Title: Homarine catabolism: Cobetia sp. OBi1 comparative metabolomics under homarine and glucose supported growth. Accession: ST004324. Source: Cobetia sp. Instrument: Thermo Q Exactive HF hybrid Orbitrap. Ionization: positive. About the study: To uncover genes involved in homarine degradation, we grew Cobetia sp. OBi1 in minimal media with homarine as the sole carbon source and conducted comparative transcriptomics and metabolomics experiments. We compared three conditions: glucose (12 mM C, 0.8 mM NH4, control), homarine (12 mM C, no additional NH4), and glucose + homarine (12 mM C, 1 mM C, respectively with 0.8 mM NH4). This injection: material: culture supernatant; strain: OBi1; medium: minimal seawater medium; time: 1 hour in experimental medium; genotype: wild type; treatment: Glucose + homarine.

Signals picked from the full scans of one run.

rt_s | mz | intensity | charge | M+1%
202 | 220.170 | 2.4e4 | - | -
202 | 149.060 | 1.8e4 | - | -
202 | 213.094 | 1.7e4 | - | -
202 | 304.285 | 1.7e4 | - | -
203 | 134.082 | 3.1e4 | - | -
203 | 180.114 | 1.6e4 | - | -
204 | 203.101 | 2.8e4 | - | -
204 | 62.983 | 2.0e4 | - | -
205 | 105.045 | 6.5e4 | - | -
205 | 208.101 | 4.6e4 | - | -
205 | 212.212 | 3.7e4 | - | -
205 | 515.161 | 2.5e4 | - | -
205 | 316.285 | 2.4e4 | - | -
205 | 158.093 | 2.2e4 | - | -
205 | 163.051 | 2.1e4 | - | -
205 | 428.207 | 1.8e4 | - | -
206 | 186.197 | 3.2e4 | - | -
206 | 183.102 | 2.4e4 | - | -
206 | 75.094 | 2.4e4 | - | -
206 | 129.077 | 1.9e4 | - | -
206 | 409.212 | 1.9e4 | - | -
206 | 172.076 | 1.9e4 | - | -
206 | 105.034 | 1.8e4 | - | -
207 | 98.061 | 1.0e5 | - | -
207 | 275.278 | 3.1e4 | - | -
207 | 114.055 | 2.7e4 | - | -
207 | 141.102 | 1.7e4 | - | -
208 | 109.077 | 1.3e5 | - | -
208 | 134.060 | 2.8e4 | - | -
209 | 60.058 | 6.8e4 | - | -
209 | 278.212 | 2.1e4 | - | -
209 | 136.062 | 1.7e4 | - | -
210 | 152.071 | 1.3e5 | - | -
210 | 384.359 | 2.4e4 | - | -
210 | 536.167 | 2.3e4 | - | -
210 | 384.979 | 2.1e4 | - | -
210 | 330.265 | 2.0e4 | - | -
210 | 384.146 | 1.7e4 | - | -
210 | 421.336 | 1.7e4 | - | -
211 | 126.055 | 3.9e4 | - | -
211 | 227.428 | 2.4e4 | - | -
211 | 166.050 | 2.1e4 | - | -
211 | 382.176 | 1.7e4 | - | -
211 | 170.027 | 2.5e4 | - | -
211 | 297.042 | 2.4e4 | - | -
211 | 264.160 | 2.0e4 | - | -
211 | 357.968 | 1.8e4 | - | -
212 | 102.056 | 2.8e4 | - | -
212 | 202.217 | 2.6e4 | - | -
212 | 217.119 | 2.5e4 | - | -
212 | 158.082 | 2.4e4 | - | -
212 | 286.118 | 2.0e4 | - | -
212 | 241.004 | 1.9e4 | - | -
212 | 354.337 | 1.7e4 | - | -
212 | 137.096 | 1.6e4 | - | -
213 | 515.161 | 2.1e4 | - | -
214 | 141.066 | 3.6e4 | - | -
214 | 217.089 | 3.1e4 | - | -
214 | 200.071 | 2.0e4 | - | -
214 | 126.128 | 2.0e4 | - | -
214 | 218.155 | 2.0e4 | - | -
215 | 273.254 | 3.3e4 | - | -
215 | 261.121 | 2.7e4 | - | -
215 | 187.087 | 2.5e4 | - | -
215 | 164.067 | 2.3e4 | - | -
215 | 262.238 | 2.2e4 | - | -
216 | 97.052 | 3.0e4 | - | -
216 | 169.098 | 2.1e4 | - | -
216 | 212.150 | 1.9e4 | - | -
217 | 144.081 | 2.8e4 | - | -
217 | 108.045 | 2.6e4 | - | -
217 | 275.118 | 2.2e4 | - | -
217 | 165.103 | 2.1e4 | - | -
217 | 288.944 | 2.0e4 | - | -
217 | 124.112 | 1.9e4 | - | -
218 | 96.056 | 5.6e4 | - | -
218 | 312.041 | 3.2e4 | - | -
218 | 186.186 | 3.2e4 | - | -
218 | 243.207 | 2.3e4 | - | -
218 | 144.066 | 2.0e4 | - | -
218 | 357.968 | 1.8e4 | - | -
218 | 128.144 | 1.7e4 | - | -
218 | 89.060 | 1.6e4 | - | -
219 | 75.056 | 1.5e5 | - | -
219 | 411.110 | 6.9e4 | - | -
219 | 78.035 | 6.0e4 | - | -
219 | 112.051 | 4.8e4 | - | -
219 | 407.050 | 2.7e4 | - | -
219 | 85.052 | 2.7e4 | - | -
219 | 721.507 | 1.7e4 | - | -
220 | 111.045 | 3.8e4 | - | -
220 | 134.097 | 3.0e4 | - | -
220 | 294.952 | 2.5e4 | - | -
220 | 259.166 | 2.2e4 | - | -
221 | 105.045 | 6.5e4 | - | -
221 | 177.114 | 2.7e4 | - | -
221 | 354.170 | 2.5e4 | - | -
221 | 175.098 | 2.1e4 | - | -
221 | 316.285 | 1.9e4 | - | -
221 | 192.066 | 1.9e4 | - | -
221 | 71.069 | 1.8e4 | - | -
221 | 132.056 | 1.6e4 | - | -
222 | 125.071 | 1.5e5 | - | -
222 | 139.018 | 3.0e4 | - | -
222 | 149.014 | 2.7e4 | - | -
222 | 227.428 | 2.5e4 | - | -
222 | 343.155 | 2.5e4 | - | -
222 | 106.066 | 2.2e4 | - | -
222 | 217.119 | 1.9e4 | - | -
222 | 366.052 | 8.1e4 | - | -
222 | 145.097 | 7.3e4 | - | -
222 | 708.512 | 5.9e4 | - | -
222 | 151.116 | 4.2e4 | - | -
222 | 247.166 | 3.8e4 | - | -
222 | 511.069 | 3.5e4 | - | -
222 | 294.207 | 3.3e4 | - | -
222 | 71.050 | 2.3e4 | - | -
222 | 359.206 | 2.2e4 | - | -
222 | 70.041 | 2.2e4 | - | -
222 | 349.166 | 2.1e4 | - | -
222 | 500.191 | 1.6e4 | - | -
222 | 413.988 | 1.6e4 | - | -
222 | 94.053 | 1.6e4 | - | -
223 | 99.069 | 5.3e4 | - | -
223 | 302.991 | 5.0e4 | - | -
223 | 272.259 | 2.4e4 | - | -
223 | 111.081 | 2.3e4 | - | -
223 | 344.299 | 2.2e4 | - | -
223 | 179.064 | 2.2e4 | - | -
223 | 241.004 | 2.1e4 | - | -
223 | 131.082 | 1.8e4 | - | -
224 | 118.123 | 4.4e4 | - | -
224 | 165.991 | 2.2e4 | - | -
225 | 106.029 | 7.6e4 | - | -
225 | 262.012 | 2.4e4 | - | -
225 | 123.041 | 2.3e4 | - | -
225 | 304.987 | 2.1e4 | - | -
225 | 125.037 | 2.0e4 | - | -
225 | 79.042 | 1.7e4 | - | -
226 | 216.033 | 7.9e4 | - | -
226 | 216.096 | 3.5e4 | - | -
226 | 84.058 | 3.4e4 | - | -
226 | 153.091 | 2.6e4 | - | -
226 | 173.092 | 2.5e4 | - | -
226 | 219.048 | 2.2e4 | - | -
227 | 416.374 | 2.2e4 | - | -
227 | 122.061 | 2.2e4 | - | -
227 | 164.971 | 2.0e4 | - | -
228 | 382.131 | 1.5e5 | - | -
228 | 91.042 | 4.9e4 | - | -
228 | 313.997 | 4.2e4 | - | -
228 | 286.213 | 3.3e4 | - | -
228 | 159.031 | 2.5e4 | - | -
228 | 209.154 | 2.5e4 | - | -
228 | 198.113 | 2.0e4 | - | -
228 | 391.961 | 1.7e4 | - | -
229 | 428.276 | 2.7e4 | - | -
229 | 288.944 | 2.4e4 | - | -
229 | 204.124 | 2.4e4 | - | -
229 | 199.054 | 1.8e4 | - | -
230 | 182.082 | 2.4e4 | - | -
230 | 431.385 | 2.4e4 | - | -
231 | 106.053 | 7.3e4 | - | -
231 | 68.050 | 2.4e4 | - | -
231 | 136.062 | 2.4e4 | - | -
231 | 187.127 | 2.3e4 | - | -
231 | 318.301 | 2.3e4 | - | -
232 | 449.338 | 4.4e4 | - | -
232 | 220.170 | 3.0e4 | - | -
232 | 215.140 | 2.9e4 | - | -
232 | 316.285 | 2.6e4 | - | -
232 | 339.089 | 2.1e4 | - | -
232 | 153.103 | 1.7e4 | - | -
232 | 105.070 | 1.7e4 | - | -
232 | 93.035 | 1.6e4 | - | -
232 | 202.108 | 1.6e4 | - | -
233 | 172.097 | 1.2e5 | - | -
233 | 127.062 | 2.8e4 | - | -
233 | 197.129 | 2.2e4 | - | -
233 | 114.055 | 2.1e4 | - | -
233 | 105.045 | 8.0e4 | - | -
233 | 216.124 | 3.0e4 | - | -
233 | 500.190 | 2.5e4 | - | -
233 | 134.097 | 2.3e4 | - | -
233 | 340.186 | 2.2e4 | - | -
233 | 406.057 | 2.1e4 | - | -
233 | 202.144 | 1.7e4 | - | -
234 | 185.173 | 2.7e4 | - | -
234 | 134.072 | 2.5e4 | - | -
234 | 121.029 | 2.4e4 | - | -
235 | 244.264 | 4.4e4 | - | -
235 | 258.280 | 3.7e4 | - | -
235 | 709.515 | 3.4e4 | - | -
235 | 420.215 | 2.5e4 | - | -
236 | 315.301 | 7.3e4 | - | -
236 | 89.060 | 2.1e4 | - | -
237 | 258.170 | 1.1e5 | - | -
237 | 154.123 | 2.8e4 | - | -
237 | 177.114 | 2.7e4 | - | -
237 | 366.373 | 2.6e4 | - | -
237 | 198.149 | 1.6e4 | - | -
238 | 354.052 | 9.1e4 | - | -
238 | 680.481 | 4.0e4 | - | -
238 | 155.082 | 2.6e4 | - | -
238 | 295.128 | 2.5e4 | - | -
238 | 337.330 | 2.2e4 | - | -
239 | 327.207 | 1.3e5 | 1 | 17
239 | 312.196 | 7.8e4 | - | -
239 | 89.035 | 2.7e4 | - | -
239 | 521.169 | 2.4e4 | - | -
239 | 297.042 | 2.3e4 | - | -
239 | 186.953 | 2.3e4 | - | -
239 | 288.944 | 2.0e4 | - | -
239 | 164.107 | 2.0e4 | - | -
240 | 146.081 | 8.5e4 | - | -
240 | 189.135 | 3.6e4 | - | -
240 | 253.158 | 3.3e4 | - | -
240 | 122.060 | 2.0e4 | - | -
241 | 312.230 | 5.9e4 | - | -
241 | 334.311 | 2.8e4 | - | -
241 | 220.119 | 2.7e4 | - | -
241 | 162.055 | 2.2e4 | - | -
241 | 121.076 | 2.0e4 | - | -
241 | 344.229 | 1.9e4 | - | -
241 | 186.222 | 1.9e4 | - | -
241 | 212.165 | 1.8e4 | - | -
242 | 286.118 | 3.5e4 | - | -
242 | 227.422 | 2.7e4 | - | -
243 | 286.160 | 7.2e4 | - | -
243 | 420.333 | 6.6e4 | - | -
243 | 266.154 | 3.2e4 | - | -
243 | 209.104 | 2.8e4 | - | -
243 | 358.234 | 2.4e4 | - | -
243 | 182.109 | 2.1e4 | - | -
243 | 111.081 | 1.9e4 | - | -
244 | 520.356 | 1.3e5 | - | -
244 | 135.097 | 7.5e4 | - | -
244 | 180.066 | 3.5e4 | - | -
244 | 153.103 | 2.0e4 | - | -
244 | 383.400 | 1.2e5 | - | -
244 | 105.045 | 6.7e4 | - | -
244 | 249.103 | 5.5e4 | - | -
244 | 226.181 | 4.3e4 | - | -
244 | 437.044 | 4.1e4 | - | -
244 | 170.027 | 2.4e4 | - | -
244 | 128.144 | 1.7e4 | - | -
245 | 172.134 | 5.1e4 | - | -
245 | 312.041 | 4.4e4 | - | -
245 | 133.084 | 2.3e4 | - | -
245 | 359.205 | 1.7e4 | - | -
246 | 521.359 | 4.4e4 | - | -
246 | 262.239 | 1.8e4 | - | -
246 | 216.160 | 1.7e4 | - | -
246 | 157.098 | 1.7e4 | - | -
247 | 196.081 | 2.1e4 | - | -
247 | 115.051 | 1.8e4 | - | -
248 | 231.077 | 5.1e4 | - | -
248 | 228.124 | 2.5e4 | - | -
249 | 141.114 | 4.3e4 | - | -
249 | 384.404 | 3.6e4 | - | -
249 | 122.024 | 3.4e4 | - | -
249 | 180.102 | 2.5e4 | - | -
249 | 68.050 | 1.9e4 | - | -
249 | 270.039 | 1.7e4 | - | -
250 | 283.070 | 1.1e5 | - | -
250 | 294.124 | 9.5e4 | - | -
250 | 240.104 | 7.3e4 | - | -
250 | 227.421 | 2.5e4 | - | -
250 | 244.119 | 2.4e4 | - | -
250 | 260.151 | 2.4e4 | - | -
250 | 169.002 | 2.3e4 | - | -
251 | 383.115 | 1.3e5 | - | -
251 | 157.170 | 6.3e4 | - | -
251 | 140.034 | 3.6e4 | - | -
251 | 213.160 | 3.1e4 | - | -
251 | 344.299 | 2.5e4 | - | -
251 | 310.045 | 2.3e4 | - | -
251 | 73.085 | 2.3e4 | - | -
251 | 213.094 | 2.1e4 | - | -
251 | 182.103 | 1.8e4 | - | -
251 | 139.059 | 1.8e4 | - | -
251 | 127.123 | 1.8e4 | - | -
251 | 165.103 | 1.6e4 | - | -
252 | 223.977 | 9.9e4 | - | -
252 | 129.103 | 7.7e4 | - | -
252 | 355.369 | 3.1e4 | - | -
252 | 117.103 | 2.8e4 | - | -
252 | 241.004 | 2.7e4 | - | -
252 | 332.186 | 2.7e4 | - | -
253 | 139.051 | 1.3e5 | - | -
253 | 406.057 | 3.1e4 | - | -
253 | 211.108 | 2.9e4 | - | -
253 | 413.988 | 2.8e4 | - | -
253 | 232.155 | 2.7e4 | - | -
253 | 198.149 | 2.4e4 | - | -
253 | 148.040 | 1.8e4 | - | -
253 | 326.208 | 1.8e4 | - | -
253 | 282.280 | 1.6e4 | - | -
254 | 326.175 | 1.3e5 | 1 | 18
254 | 396.110 | 9.7e4 | - | -
254 | 127.051 | 9.6e4 | - | -
254 | 334.311 | 3.1e4 | - | -
254 | 425.125 | 2.5e4 | - | -
254 | 162.103 | 2.3e4 | - | -
254 | 295.128 | 2.3e4 | - | -
254 | 236.074 | 2.3e4 | - | -
254 | 89.035 | 2.2e4 | - | -
254 | 184.003 | 1.9e4 | - | -
254 | 165.991 | 1.9e4 | - | -
256 | 152.071 | 7.5e4 | - | -
256 | 182.118 | 5.5e4 | - | -
256 | 89.073 | 4.1e4 | - | -
256 | 68.050 | 3.0e4 | - | -
256 | 286.168 | 1.9e4 | - | -
256 | 297.193 | 1.9e4 | - | -
256 | 122.060 | 1.8e4 | - | -
257 | 98.985 | 7.3e4 | - | -
257 | 240.142 | 6.9e4 | - | -
257 | 126.078 | 3.4e4 | - | -
257 | 340.349 | 3.4e4 | - | -
257 | 313.177 | 3.3e4 | - | -
257 | 140.011 | 3.2e4 | - | -
257 | 275.278 | 2.9e4 | - | -
257 | 186.113 | 2.9e4 | - | -
257 | 145.080 | 2.9e4 | - | -
257 | 330.264 | 2.8e4 | - | -
257 | 84.082 | 2.8e4 | - | -
257 | 213.065 | 2.7e4 | - | -
257 | 186.953 | 2.5e4 | - | -
257 | 243.056 | 2.3e4 | - | -
257 | 71.069 | 1.9e4 | - | -
258 | 257.154 | 7.7e4 | - | -
258 | 123.941 | 3.9e4 | - | -
258 | 138.092 | 2.7e4 | - | -
258 | 371.093 | 2.6e4 | - | -
258 | 384.022 | 2.0e4 | - | -
258 | 407.051 | 3.4e4 | - | -
258 | 262.144 | 2.4e4 | - | -
258 | 132.056 | 1.7e4 | - | -
259 | 251.992 | 1.0e5 | - | -
259 | 492.325 | 9.5e4 | - | -
259 | 299.044 | 5.4e4 | - | -
259 | 314.147 | 2.9e4 | - | -
259 | 113.046 | 2.6e4 | - | -
259 | 521.170 | 2.5e4 | - | -
259 | 98.057 | 2.0e4 | - | -
260 | 107.967 | 8.8e4 | - | -
260 | 256.264 | 7.3e4 | 1 | 30
260 | 156.139 | 2.7e4 | - | -
260 | 307.986 | 2.7e4 | - | -
260 | 368.048 | 2.6e4 | - | -
260 | 142.098 | 2.1e4 | - | -
260 | 278.212 | 2.0e4 | - | -
260 | 89.060 | 1.9e4 | - | -
260 | 159.031 | 1.8e4 | - | -
261 | 105.045 | 7.8e4 | - | -
261 | 195.088 | 3.8e4 | - | -
261 | 193.134 | 3.1e4 | - | -
261 | 166.050 | 3.0e4 | - | -
261 | 227.418 | 2.8e4 | - | -
261 | 316.285 | 2.6e4 | - | -
261 | 319.055 | 2.5e4 | - | -
261 | 366.374 | 2.3e4 | - | -
262 | 60.058 | 7.3e4 | - | -
262 | 129.077 | 2.7e4 | - | -
262 | 155.118 | 2.0e4 | - | -
263 | 117.066 | 3.0e4 | - | -
264 | 384.157 | 5.7e4 | - | -
264 | 251.985 | 3.2e4 | - | -
264 | 284.295 | 2.9e4 | - | -
264 | 310.311 | 2.8e4 | - | -
264 | 183.102 | 1.7e4 | - | -
264 | 406.057 | 1.7e4 | - | -
265 | 240.104 | 6.9e4 | - | -
265 | 279.160 | 4.2e4 | - | -
265 | 279.020 | 3.8e4 | - | -
265 | 382.150 | 2.3e4 | - | -
265 | 200.128 | 2.0e4 | - | -
265 | 259.166 | 2.0e4 | - | -
265 | 73.085 | 2.0e4 | - | -
265 | 73.066 | 2.0e4 | - | -
266 | 163.051 | 8.7e4 | - | -
266 | 113.059 | 5.1e4 | - | -
266 | 234.186 | 4.5e4 | - | -
266 | 120.056 | 2.8e4 | - | -
266 | 149.060 | 1.8e4 | - | -
266 | 198.186 | 1.7e4 | - | -
267 | 135.097 | 1.0e5 | - | -
267 | 105.045 | 7.4e4 | - | -
267 | 302.991 | 3.9e4 | - | -
267 | 384.359 | 3.2e4 | - | -
267 | 204.124 | 2.8e4 | - | -
267 | 202.108 | 2.8e4 | - | -
267 | 405.136 | 2.4e4 | - | -
267 | 150.086 | 2.3e4 | - | -
267 | 306.182 | 1.8e4 | - | -
267 | 169.098 | 1.7e4 | - | -
267 | 165.103 | 1.7e4 | - | -
268 | 99.056 | 1.4e5 | - | -
268 | 154.050 | 1.3e5 | - | -
